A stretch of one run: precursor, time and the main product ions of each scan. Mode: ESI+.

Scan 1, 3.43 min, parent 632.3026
peak 70.061 41
peak 84.040 19
peak 203.103 100
peak 204.105 13
peak 266.113 60
peak 267.115 21
peak 335.169 29
peak 363.168 42
peak 448.255 25
peak 476.255 16

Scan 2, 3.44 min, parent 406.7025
peak 86.092 36
peak 110.069 45
peak 166.059 34
peak 173.090 22
peak 197.128 27
peak 207.122 21
peak 215.139 31
peak 235.119 100
peak 236.122 21
peak 273.137 18

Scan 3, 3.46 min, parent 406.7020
peak 70.060 31
peak 84.040 20
peak 86.092 47
peak 110.069 48
peak 136.074 60
peak 166.060 29
peak 207.125 22
peak 215.138 18
peak 235.119 100
peak 251.106 36

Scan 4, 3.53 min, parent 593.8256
peak 84.040 68
peak 84.076 96
peak 101.067 47
peak 102.052 33
peak 118.084 41
peak 129.099 100
peak 183.113 61
peak 229.117 79
peak 370.250 32
peak 455.335 33

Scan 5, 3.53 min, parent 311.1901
peak 86.092 54
peak 110.068 100
peak 157.132 51
peak 162.099 14
peak 166.059 32
peak 181.103 13
peak 207.123 27
peak 209.105 19
peak 235.119 78
peak 306.162 11

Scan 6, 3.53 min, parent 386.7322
peak 86.092 81
peak 110.067 24
peak 120.076 16
peak 129.099 16
peak 131.116 20
peak 147.110 16
peak 156.101 25
peak 201.122 100
peak 202.127 20
peak 258.147 27

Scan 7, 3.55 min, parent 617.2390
peak 72.077 25
peak 86.093 48
peak 120.078 59
peak 166.086 47
peak 185.164 83
peak 213.161 26
peak 277.114 26
peak 477.992 26
peak 540.006 100
peak 558.019 32

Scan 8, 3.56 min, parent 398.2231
peak 86.092 50
peak 110.068 100
peak 120.076 19
peak 136.072 11
peak 178.130 12
peak 195.082 12
peak 224.110 12
peak 234.098 18
peak 252.109 48
peak 337.208 15

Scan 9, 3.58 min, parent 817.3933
peak 72.075 11
peak 213.087 10
peak 227.101 29
peak 284.124 52
peak 298.141 11
peak 302.135 50
peak 314.131 22
peak 401.203 17
peak 403.184 100
peak 404.191 15

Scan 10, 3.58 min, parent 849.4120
peak 110.069 35
peak 213.087 11
peak 314.138 13
peak 320.172 18
peak 348.167 63
peak 502.250 52
peak 503.261 11
peak 560.248 21
peak 808.000 11
peak 849.409 100

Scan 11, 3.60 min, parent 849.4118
peak 110.068 35
peak 213.085 14
peak 314.133 12
peak 320.176 21
peak 348.167 69
peak 502.252 66
peak 503.256 12
peak 560.247 22
peak 808.002 22
peak 849.410 100

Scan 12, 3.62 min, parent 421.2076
peak 70.060 37
peak 84.076 24
peak 86.092 12
peak 129.100 100
peak 136.073 54
peak 141.098 14
peak 186.124 23
peak 187.141 12
peak 225.106 16
peak 243.146 13

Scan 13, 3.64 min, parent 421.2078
peak 70.060 21
peak 84.076 26
peak 86.092 45
peak 120.078 22
peak 129.099 100
peak 136.073 28
peak 155.080 30
peak 186.123 27
peak 199.179 20
peak 284.125 49

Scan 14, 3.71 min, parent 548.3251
peak 70.061 33
peak 84.075 18
peak 86.092 100
peak 102.051 27
peak 129.103 25
peak 199.182 48
peak 203.102 20
peak 231.098 26
peak 244.165 60
peak 325.188 22

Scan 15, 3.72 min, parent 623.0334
peak 331.957 13
peak 393.971 22
peak 413.977 13
peak 415.971 18
peak 455.986 20
peak 475.997 26
peak 477.994 29
peak 540.007 91
peak 558.016 36
peak 623.034 100

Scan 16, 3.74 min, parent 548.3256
peak 70.060 30
peak 86.092 100
peak 183.147 30
peak 199.179 65
peak 203.103 38
peak 227.173 29
peak 231.099 40
peak 244.166 90
peak 302.135 33
peak 325.188 45

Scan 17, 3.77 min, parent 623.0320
peak 159.090 23
peak 393.973 14
peak 413.979 19
peak 415.971 12
peak 455.990 12
peak 475.993 16
peak 477.990 45
peak 540.005 88
peak 558.015 38
peak 623.034 100

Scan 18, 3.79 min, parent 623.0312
peak 159.090 17
peak 331.952 12
peak 393.976 21
peak 413.975 13
peak 455.987 19
peak 475.995 14
peak 477.990 37
peak 540.007 100
peak 558.020 37
peak 623.034 84

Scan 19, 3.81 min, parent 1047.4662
peak 129.100 19
peak 226.125 12
peak 244.128 10
peak 344.128 16
peak 373.175 10
peak 544.208 15
peak 675.307 35
peak 676.317 13
peak 787.329 11
peak 1047.464 100

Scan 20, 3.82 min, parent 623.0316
peak 289.943 10
peak 331.954 12
peak 393.969 16
peak 415.972 14
peak 455.990 21
peak 475.993 20
peak 477.990 36
peak 540.007 73
peak 558.018 32
peak 623.032 100

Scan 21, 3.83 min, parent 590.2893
peak 102.051 16
peak 136.073 100
peak 165.052 23
peak 182.080 46
peak 235.107 15
peak 239.112 65
peak 322.152 29
peak 340.163 35
peak 421.220 16
peak 439.234 26

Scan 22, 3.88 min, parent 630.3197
peak 70.062 9
peak 84.075 11
peak 129.098 19
peak 136.073 100
peak 187.104 12
peak 198.122 8
peak 226.117 14
peak 281.153 11
peak 472.244 9
peak 584.272 10

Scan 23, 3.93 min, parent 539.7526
peak 70.059 22
peak 86.092 16
peak 110.069 18
peak 136.074 25
peak 159.090 24
peak 183.144 16
peak 188.069 100
peak 226.120 17
peak 235.119 41
peak 345.167 40

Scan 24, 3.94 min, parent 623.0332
peak 331.953 18
peak 393.972 29
peak 413.979 20
peak 455.986 20
peak 475.993 37
peak 477.986 37
peak 540.008 100
peak 541.012 14
peak 558.016 49
peak 623.032 79

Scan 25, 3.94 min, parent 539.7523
peak 70.060 37
peak 86.092 38
peak 101.068 26
peak 110.067 26
peak 136.073 40
peak 188.070 100
peak 205.096 30
peak 226.120 26
peak 235.118 52
peak 345.170 55

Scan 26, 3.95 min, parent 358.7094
peak 70.060 17
peak 86.091 36
peak 116.067 18
peak 120.077 17
peak 128.104 17
peak 173.127 100
peak 185.102 36
peak 237.134 38
peak 254.162 34
peak 259.158 18

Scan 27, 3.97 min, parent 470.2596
peak 70.060 48
peak 84.040 23
peak 86.092 100
peak 110.068 30
peak 120.078 49
peak 129.099 22
peak 136.072 33
peak 183.111 40
peak 197.129 25
peak 199.179 21

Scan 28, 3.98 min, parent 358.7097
peak 70.060 26
peak 86.092 73
peak 116.067 18
peak 120.078 20
peak 173.127 100
peak 185.103 34
peak 195.110 20
peak 237.134 29
peak 254.161 48
peak 259.160 21

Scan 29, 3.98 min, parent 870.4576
peak 213.087 21
peak 215.140 18
peak 270.109 23
peak 287.135 37
peak 398.169 100
peak 399.172 20
peak 497.236 46
peak 628.331 96
peak 629.333 30
peak 640.293 19

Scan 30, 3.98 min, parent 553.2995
peak 86.091 27
peak 120.078 19
peak 129.098 25
peak 166.083 17
peak 201.122 100
peak 229.118 24
peak 229.155 16
peak 297.156 69
peak 306.143 15
peak 325.151 21

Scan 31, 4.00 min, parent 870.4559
peak 213.085 28
peak 215.139 20
peak 270.110 32
peak 287.135 38
peak 370.172 25
peak 398.168 100
peak 399.171 22
peak 497.235 34
peak 628.329 83
peak 629.332 24

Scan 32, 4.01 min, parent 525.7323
peak 84.076 29
peak 86.092 32
peak 104.049 30
peak 129.100 81
peak 130.062 65
peak 159.090 100
peak 169.075 37
peak 240.134 39
peak 260.197 40
peak 273.134 36

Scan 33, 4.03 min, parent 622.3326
peak 116.067 28
peak 226.121 15
peak 393.971 17
peak 415.975 17
peak 475.994 30
peak 477.989 48
peak 540.007 100
peak 558.018 44
peak 573.796 39
peak 574.296 23

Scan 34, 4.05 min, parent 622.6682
peak 86.093 25
peak 173.127 21
peak 231.097 23
peak 241.080 21
peak 328.117 26
peak 393.969 27
peak 475.996 21
peak 477.990 37
peak 540.007 100
peak 558.017 42

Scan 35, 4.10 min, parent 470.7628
peak 84.075 9
peak 86.092 22
peak 120.077 100
peak 201.125 13
peak 207.113 9
peak 233.167 19
peak 243.130 9
peak 248.161 20
peak 349.207 10
peak 446.267 17

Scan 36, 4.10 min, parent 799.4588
peak 86.092 26
peak 187.071 18
peak 187.106 38
peak 272.165 17
peak 300.156 100
peak 301.160 23
peak 314.206 15
peak 399.225 70
peak 401.211 23
peak 512.307 22

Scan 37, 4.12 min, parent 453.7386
peak 86.092 68
peak 120.078 100
peak 184.072 41
peak 202.080 52
peak 249.123 36
peak 269.124 25
peak 271.176 35
peak 304.161 36
peak 417.247 30
peak 451.232 76

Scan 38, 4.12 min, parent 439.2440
peak 84.076 20
peak 86.092 49
peak 101.065 19
peak 120.078 83
peak 129.098 22
peak 130.082 26
peak 147.109 21
peak 201.122 100
peak 226.082 21
peak 243.110 29

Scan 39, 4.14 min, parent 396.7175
peak 86.091 44
peak 112.081 15
peak 115.082 13
peak 120.077 76
peak 156.101 31
peak 175.118 15
peak 201.122 100
peak 249.121 11
peak 277.118 18
peak 304.162 15

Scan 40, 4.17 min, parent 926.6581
peak 677.977 6
peak 678.969 5
peak 789.986 12
peak 790.990 6
peak 922.008 84
peak 923.011 100
peak 924.014 16

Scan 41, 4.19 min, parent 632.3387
peak 86.092 20
peak 144.077 14
peak 159.088 21
peak 200.143 18
peak 227.153 16
peak 255.149 27
peak 272.177 100
peak 273.180 28
peak 300.173 17
peak 315.167 13

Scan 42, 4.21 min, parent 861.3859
peak 70.060 11
peak 86.092 22
peak 112.084 7
peak 120.078 22
peak 130.063 9
peak 136.073 26
peak 141.100 5
peak 159.089 28
peak 857.131 5
peak 861.385 100

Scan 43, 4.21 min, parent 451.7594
peak 70.060 12
peak 86.092 25
peak 120.078 10
peak 173.127 100
peak 185.100 17
peak 237.132 20
peak 254.160 45
peak 302.173 14
peak 373.235 14
peak 401.230 16

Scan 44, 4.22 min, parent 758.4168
peak 70.059 5
peak 86.093 13
peak 120.078 5
peak 136.073 5
peak 173.090 6
peak 187.106 100
peak 188.110 6
peak 199.106 7
peak 201.082 6
peak 288.155 15

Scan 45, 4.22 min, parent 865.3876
peak 86.092 13
peak 120.078 17
peak 136.073 21
peak 159.089 33
peak 861.136 68
peak 861.386 68
peak 861.635 100
peak 861.886 61
peak 862.135 40
peak 862.384 21

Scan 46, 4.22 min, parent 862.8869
peak 70.060 6
peak 86.091 10
peak 112.084 6
peak 120.078 14
peak 130.062 5
peak 136.074 17
peak 159.089 16
peak 860.884 46
peak 861.135 92
peak 861.385 100

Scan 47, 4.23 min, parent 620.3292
peak 86.092 26
peak 136.073 31
peak 201.122 100
peak 229.117 96
peak 279.133 28
peak 342.202 35
peak 475.991 25
peak 477.992 37
peak 540.007 93
peak 558.011 37

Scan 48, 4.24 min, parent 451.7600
peak 70.060 22
peak 86.092 36
peak 173.127 100
peak 185.101 24
peak 195.113 9
peak 237.135 31
peak 254.161 46
peak 302.173 16
peak 373.237 13
peak 401.232 15

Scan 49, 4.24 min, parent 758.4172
peak 70.060 11
peak 86.093 22
peak 120.078 19
peak 136.074 17
peak 173.088 11
peak 187.107 100
peak 188.111 21
peak 201.086 11
peak 288.156 33
peak 300.157 13

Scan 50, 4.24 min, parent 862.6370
peak 70.060 8
peak 86.092 15
peak 112.084 8
peak 120.077 18
peak 130.062 12
peak 136.074 19
peak 141.100 6
peak 159.090 27
peak 860.885 47
peak 861.136 100

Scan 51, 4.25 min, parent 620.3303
peak 201.122 14
peak 229.117 19
peak 393.973 22
peak 413.976 22
peak 455.985 18
peak 475.992 16
peak 477.991 36
peak 540.007 100
peak 541.009 18
peak 558.018 25

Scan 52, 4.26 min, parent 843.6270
peak 70.060 9
peak 86.092 26
peak 112.083 10
peak 120.078 27
peak 130.063 11
peak 136.073 21
peak 141.100 9
peak 159.090 29
peak 832.368 7
peak 843.626 100

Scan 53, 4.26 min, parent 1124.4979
peak 159.090 11
peak 274.090 12
peak 1110.492 13
peak 1111.155 10
peak 1118.143 15
peak 1118.481 14
peak 1118.828 15
peak 1119.149 18
peak 1119.477 12
peak 1124.499 100

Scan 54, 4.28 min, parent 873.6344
peak 70.061 31
peak 86.092 47
peak 120.078 71
peak 130.064 33
peak 136.074 74
peak 141.101 19
peak 159.089 100
peak 843.878 24
peak 871.886 31
peak 872.127 94

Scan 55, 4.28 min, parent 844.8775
peak 70.060 21
peak 86.092 31
peak 112.084 11
peak 120.077 34
peak 130.062 19
peak 136.072 30
peak 159.090 43
peak 229.154 23
peak 843.127 47
peak 843.376 100

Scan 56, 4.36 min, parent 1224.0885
peak 147.074 14
peak 244.129 100
peak 245.129 17
peak 389.183 28
peak 614.294 13
peak 615.291 17
peak 632.303 23
peak 633.308 15
peak 857.408 21
peak 862.405 18

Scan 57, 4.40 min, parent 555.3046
peak 70.060 17
peak 86.092 97
peak 203.140 18
peak 207.122 50
peak 215.141 41
peak 235.119 100
peak 273.136 18
peak 398.188 20
peak 459.234 22
peak 477.247 24

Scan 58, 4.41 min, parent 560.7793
peak 132.100 21
peak 136.073 22
peak 213.085 22
peak 223.107 100
peak 224.108 20
peak 251.103 37
peak 270.109 18
peak 287.133 29
peak 380.146 31
peak 398.167 28

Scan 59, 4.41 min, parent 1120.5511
peak 380.147 41
peak 398.167 30
peak 493.228 13
peak 497.236 32
peak 628.330 100
peak 629.335 36
peak 741.417 18
peak 890.386 15
peak 989.453 16
peak 1120.545 21

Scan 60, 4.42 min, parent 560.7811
peak 72.076 19
peak 86.091 40
peak 132.098 19
peak 136.073 21
peak 223.108 100
peak 251.102 37
peak 270.110 14
peak 287.134 26
peak 380.148 30
peak 398.167 23

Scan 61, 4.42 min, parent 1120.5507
peak 251.105 19
peak 380.146 35
peak 398.168 41
peak 497.237 40
peak 628.332 100
peak 629.335 38
peak 741.408 16
peak 890.385 17
peak 989.454 14
peak 1120.552 23

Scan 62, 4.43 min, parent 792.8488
peak 229.153 100
peak 230.159 14
peak 245.077 21
peak 340.153 13
peak 360.100 14
peak 373.137 9
peak 455.179 17
peak 460.170 9
peak 559.240 8
peak 699.255 24

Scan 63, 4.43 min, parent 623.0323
peak 393.972 23
peak 413.981 13
peak 415.971 13
peak 455.983 21
peak 475.989 25
peak 477.989 44
peak 540.006 100
peak 541.012 9
peak 558.018 33
peak 623.031 96

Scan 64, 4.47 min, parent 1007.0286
peak 138.052 9
peak 226.118 16
peak 263.141 35
peak 323.171 18
peak 585.305 42
peak 586.309 17
peak 665.363 9
peak 700.385 9
peak 875.459 11
peak 1007.030 100

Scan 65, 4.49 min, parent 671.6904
peak 70.060 32
peak 212.138 20
peak 263.141 100
peak 264.144 29
peak 295.177 15
peak 323.170 17
peak 573.790 20
peak 574.294 19
peak 664.864 31
peak 665.361 18

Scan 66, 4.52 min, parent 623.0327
peak 331.956 15
peak 393.972 23
peak 413.977 13
peak 415.975 14
peak 455.989 26
peak 475.994 22
peak 477.988 34
peak 540.005 100
peak 558.015 28
peak 623.031 78

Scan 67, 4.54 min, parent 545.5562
peak 70.060 10
peak 84.077 12
peak 86.091 25
peak 129.100 17
peak 130.064 10
peak 159.089 100
peak 160.094 13
peak 187.081 8
peak 237.134 14
peak 301.156 20

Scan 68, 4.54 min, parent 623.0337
peak 331.954 20
peak 393.971 21
peak 413.974 13
peak 415.973 11
peak 455.987 23
peak 475.992 26
peak 477.988 48
peak 540.007 100
peak 558.017 47
peak 623.033 97

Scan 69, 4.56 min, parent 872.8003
peak 70.062 28
peak 126.052 13
peak 195.114 15
peak 212.107 11
peak 279.135 100
peak 280.134 16
peak 423.728 10
peak 458.237 14
peak 662.371 16
peak 662.866 15

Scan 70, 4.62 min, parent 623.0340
peak 393.974 22
peak 413.981 14
peak 415.971 11
peak 455.988 13
peak 475.995 22
peak 477.990 36
peak 540.008 79
peak 541.009 13
peak 558.014 26
peak 623.033 100

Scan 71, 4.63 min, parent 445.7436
peak 70.060 17
peak 72.077 8
peak 84.040 9
peak 84.076 24
peak 86.092 45
peak 110.067 100
peak 111.068 10
peak 120.077 29
peak 129.099 37
peak 156.074 40

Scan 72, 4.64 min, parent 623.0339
peak 331.951 17
peak 393.973 26
peak 413.977 22
peak 415.971 19
peak 455.989 20
peak 475.999 20
peak 477.992 40
peak 540.007 100
peak 558.014 62
peak 623.030 98

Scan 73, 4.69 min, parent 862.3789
peak 70.059 27
peak 86.092 48
peak 112.084 19
peak 120.078 51
peak 130.062 30
peak 136.073 50
peak 141.099 20
peak 159.090 63
peak 860.631 85
peak 860.875 100

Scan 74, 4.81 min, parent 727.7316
peak 86.092 34
peak 101.068 13
peak 120.077 42
peak 136.074 18
peak 187.143 100
peak 188.145 16
peak 215.139 15
peak 230.077 20
peak 349.149 12
peak 377.148 19

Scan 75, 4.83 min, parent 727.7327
peak 70.060 21
peak 86.093 42
peak 101.068 21
peak 120.077 42
peak 187.143 100
peak 293.114 14
peak 316.152 15
peak 349.151 14
peak 377.147 26
peak 389.221 14

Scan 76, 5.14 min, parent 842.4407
peak 86.093 23
peak 120.078 63
peak 129.101 14
peak 165.100 38
peak 214.157 11
peak 259.109 19
peak 276.135 100
peak 277.134 15
peak 389.223 20
peak 390.221 12

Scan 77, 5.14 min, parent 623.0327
peak 331.954 8
peak 393.968 16
peak 413.980 12
peak 455.991 17
peak 457.986 9
peak 475.996 15
peak 477.989 28
peak 540.009 100
peak 558.015 28
peak 623.035 77

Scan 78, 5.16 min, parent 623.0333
peak 393.974 16
peak 413.980 16
peak 415.976 22
peak 455.988 18
peak 475.994 25
peak 477.993 49
peak 540.007 100
peak 541.010 17
peak 558.015 36
peak 623.034 100

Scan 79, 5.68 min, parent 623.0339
peak 351.959 11
peak 393.970 14
peak 413.975 10
peak 415.969 16
peak 455.987 16
peak 476.001 21
peak 477.989 41
peak 540.007 100
peak 558.017 38
peak 623.031 99

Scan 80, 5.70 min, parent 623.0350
peak 351.958 11
peak 393.974 25
peak 413.974 14
peak 455.988 25
peak 475.995 16
peak 477.991 34
peak 540.005 100
peak 541.014 13
peak 558.018 27
peak 623.034 82

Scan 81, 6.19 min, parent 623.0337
peak 289.945 15
peak 331.953 16
peak 393.973 26
peak 415.971 16
peak 455.985 21
peak 475.998 25
peak 477.988 42
peak 540.007 100
peak 558.018 37
peak 623.033 97

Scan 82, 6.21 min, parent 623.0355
peak 125.987 16
peak 393.972 23
peak 413.979 18
peak 415.974 22
peak 455.986 29
peak 475.991 15
peak 477.992 40
peak 540.007 93
peak 558.017 49
peak 623.035 100

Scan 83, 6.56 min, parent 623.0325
peak 351.962 13
peak 393.969 22
peak 413.978 27
peak 415.973 26
peak 455.988 26
peak 475.992 32
peak 477.991 38
peak 540.007 91
peak 558.020 30
peak 623.035 100

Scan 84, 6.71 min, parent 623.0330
peak 393.975 19
peak 413.979 12
peak 415.972 15
peak 455.992 16
peak 475.997 18
peak 477.993 28
peak 540.008 71
peak 541.014 11
peak 558.016 25
peak 623.033 100

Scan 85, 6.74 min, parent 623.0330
peak 331.953 17
peak 393.975 33
peak 413.978 16
peak 415.968 22
peak 455.986 13
peak 475.995 34
peak 477.994 45
peak 540.006 100
peak 558.018 35
peak 623.034 67

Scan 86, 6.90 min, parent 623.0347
peak 331.952 12
peak 413.976 15
peak 415.975 13
peak 455.991 24
peak 475.998 27
peak 477.992 41
peak 540.008 87
peak 541.006 15
peak 558.018 44
peak 623.031 100

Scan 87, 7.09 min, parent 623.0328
peak 351.963 10
peak 393.973 26
peak 413.977 11
peak 415.975 19
peak 455.989 13
peak 475.996 21
peak 477.989 31
peak 540.007 73
peak 558.017 47
peak 623.031 100

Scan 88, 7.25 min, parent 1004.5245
peak 101.066 68
peak 104.049 13
peak 120.077 20
peak 136.074 58
peak 187.143 100
peak 215.136 33
peak 283.127 28
peak 284.126 23
peak 343.199 37
peak 447.189 21

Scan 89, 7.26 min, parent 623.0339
peak 123.038 20
peak 333.949 15
peak 393.971 20
peak 415.972 17
peak 455.991 20
peak 475.994 23
peak 477.991 39
peak 540.008 100
peak 558.015 42
peak 623.032 89

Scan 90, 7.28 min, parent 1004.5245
peak 101.067 91
peak 136.073 79
peak 187.143 100
peak 215.138 52
peak 267.116 21
peak 283.130 49
peak 284.124 49
peak 343.199 52
peak 419.192 21
peak 447.191 33

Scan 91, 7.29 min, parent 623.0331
peak 393.967 26
peak 413.976 16
peak 415.973 14
peak 455.990 22
peak 475.992 23
peak 477.986 31
peak 540.008 100
peak 541.010 16
peak 558.018 34
peak 623.033 78

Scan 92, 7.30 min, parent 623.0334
peak 289.943 15
peak 393.968 24
peak 413.980 17
peak 415.975 32
peak 455.988 33
peak 475.994 37
peak 477.985 35
peak 540.006 100
peak 558.017 42
peak 623.035 96

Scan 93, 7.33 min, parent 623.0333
peak 351.958 16
peak 393.966 25
peak 413.981 19
peak 415.973 27
peak 455.989 26
peak 475.995 38
peak 477.993 50
peak 540.008 74
peak 558.023 30
peak 623.032 100

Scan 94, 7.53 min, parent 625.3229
peak 331.955 5
peak 393.971 5
peak 455.990 6
peak 475.996 7
peak 477.987 9
peak 540.007 22
peak 541.013 5
peak 558.016 7
peak 622.030 100
peak 623.033 26

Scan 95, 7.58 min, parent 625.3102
peak 123.039 5
peak 393.972 5
peak 477.986 8
peak 540.005 15
peak 558.018 5
peak 622.031 100
peak 623.034 20

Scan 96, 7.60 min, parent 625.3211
peak 123.039 5
peak 393.972 4
peak 475.992 5
peak 477.991 6
peak 540.010 16
peak 558.024 6
peak 622.029 100
peak 623.034 24

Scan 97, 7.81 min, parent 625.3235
peak 123.039 6
peak 393.967 5
peak 455.992 6
peak 475.990 7
peak 477.988 10
peak 540.005 22
peak 541.010 5
peak 558.018 9
peak 622.030 100
peak 623.032 27

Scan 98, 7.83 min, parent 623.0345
peak 123.036 17
peak 393.966 17
peak 413.977 16
peak 455.990 23
peak 475.997 19
peak 477.992 37
peak 540.006 80
peak 541.011 23
peak 558.021 38
peak 623.030 100

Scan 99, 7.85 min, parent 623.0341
peak 269.939 14
peak 393.977 25
peak 413.980 18
peak 415.973 15
peak 455.987 24
peak 475.996 29
peak 477.991 37
peak 540.008 100
peak 558.015 34
peak 623.034 98

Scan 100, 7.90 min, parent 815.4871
peak 123.039 12
peak 168.063 9
peak 184.071 100
peak 204.082 6
peak 207.997 27
peak 264.267 35
peak 265.270 9
peak 274.093 10
peak 295.153 6
peak 366.144 7

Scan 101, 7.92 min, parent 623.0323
peak 181.082 12
peak 197.077 14
peak 393.974 24
peak 415.975 12
peak 455.990 19
peak 475.993 24
peak 477.990 40
peak 540.008 100
peak 558.021 46
peak 623.029 86

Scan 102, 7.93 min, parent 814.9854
peak 123.039 11
peak 138.052 19
peak 168.065 8
peak 184.073 100
peak 207.997 20
peak 264.269 33
peak 274.093 18
peak 282.280 7
peak 295.152 9
peak 605.550 8

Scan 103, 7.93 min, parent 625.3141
peak 123.039 7
peak 331.956 5
peak 393.972 11
peak 455.986 7
peak 475.998 6
peak 477.989 8
peak 540.006 28
peak 558.020 10
peak 622.029 100
peak 623.032 22

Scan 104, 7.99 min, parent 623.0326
peak 331.955 13
peak 393.973 28
peak 413.980 22
peak 415.974 14
peak 455.986 20
peak 475.993 25
peak 477.991 40
peak 540.010 100
peak 558.021 54
peak 623.032 100

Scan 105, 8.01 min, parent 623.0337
peak 137.054 20
peak 331.955 16
peak 393.971 25
peak 413.974 21
peak 455.990 19
peak 475.995 35
peak 477.994 33
peak 540.006 100
peak 558.013 49
peak 623.032 94

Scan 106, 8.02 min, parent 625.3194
peak 393.971 4
peak 413.977 4
peak 477.992 8
peak 540.006 15
peak 558.020 7
peak 622.031 100
peak 623.031 21

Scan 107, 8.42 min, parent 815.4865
peak 138.052 11
peak 184.072 100
peak 185.072 6
peak 193.083 6
peak 204.087 9
peak 207.997 21
peak 264.268 13
peak 341.308 6
peak 605.549 7
peak 606.545 6

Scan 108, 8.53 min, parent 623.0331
peak 123.038 23
peak 367.177 15
peak 415.980 20
peak 455.991 38
peak 457.989 17
peak 475.992 30
peak 477.987 40
peak 540.006 100
peak 558.024 41
peak 623.031 93

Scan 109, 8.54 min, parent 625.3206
peak 237.111 4
peak 351.962 4
peak 393.973 9
peak 455.983 8
peak 475.994 6
peak 477.994 8
peak 540.002 22
peak 558.016 12
peak 622.030 100
peak 623.032 31

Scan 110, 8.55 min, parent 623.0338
peak 331.954 16
peak 393.974 25
peak 413.981 17
peak 455.986 14
peak 475.999 16
peak 477.991 28
peak 540.010 95
peak 541.009 20
peak 558.017 32
peak 623.031 100

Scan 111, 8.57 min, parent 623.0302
peak 331.955 13
peak 393.971 28
peak 413.980 14
peak 415.974 13
peak 455.990 37
peak 475.997 26
peak 477.991 39
peak 540.007 100
peak 558.017 32
peak 623.033 69

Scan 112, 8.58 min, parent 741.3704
peak 123.039 16
peak 137.056 9
peak 181.081 12
peak 184.072 100
peak 185.073 8
peak 197.081 7
peak 209.074 7
peak 237.109 10
peak 603.539 22
peak 604.545 8

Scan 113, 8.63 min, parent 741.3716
peak 109.096 7
peak 123.037 15
peak 184.071 100
peak 185.078 7
peak 195.098 10
peak 197.077 7
peak 209.077 7
peak 223.097 7
peak 255.117 7
peak 603.533 24

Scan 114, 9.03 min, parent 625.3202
peak 123.040 9
peak 137.057 7
peak 323.152 5
peak 393.976 6
peak 475.993 5
peak 477.988 13
peak 540.008 17
peak 558.015 7
peak 622.030 100
peak 623.032 26

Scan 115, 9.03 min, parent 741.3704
peak 123.038 10
peak 184.072 100
peak 195.101 4
peak 293.131 5
peak 311.143 5
peak 365.195 5
peak 367.179 4
peak 603.531 14
peak 604.541 7
peak 605.548 11

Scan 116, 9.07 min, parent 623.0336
peak 123.038 26
peak 351.958 15
peak 395.962 15
peak 415.970 14
peak 455.991 23
peak 475.994 26
peak 477.994 46
peak 540.009 79
peak 558.017 31
peak 623.036 100

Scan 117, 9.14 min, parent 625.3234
peak 123.037 7
peak 331.957 5
peak 393.973 4
peak 475.994 5
peak 477.991 6
peak 540.010 16
peak 541.010 5
peak 558.017 5
peak 622.031 100
peak 623.031 23

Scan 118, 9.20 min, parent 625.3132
peak 123.036 7
peak 137.054 8
peak 393.967 7
peak 415.972 6
peak 475.995 11
peak 477.984 9
peak 540.007 16
peak 558.018 9
peak 622.031 100
peak 623.030 24

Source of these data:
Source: Homo sapiens
Instrument: maXis
Sample: clinical group: cystic fibrosis; method: Bruker maXis Impact II, C18 reversed-phase LC-MS/MS; extract: ethyl acetate and methanol; material: sputum
Dataset: Longitudinal CF Sputum Samples
Repository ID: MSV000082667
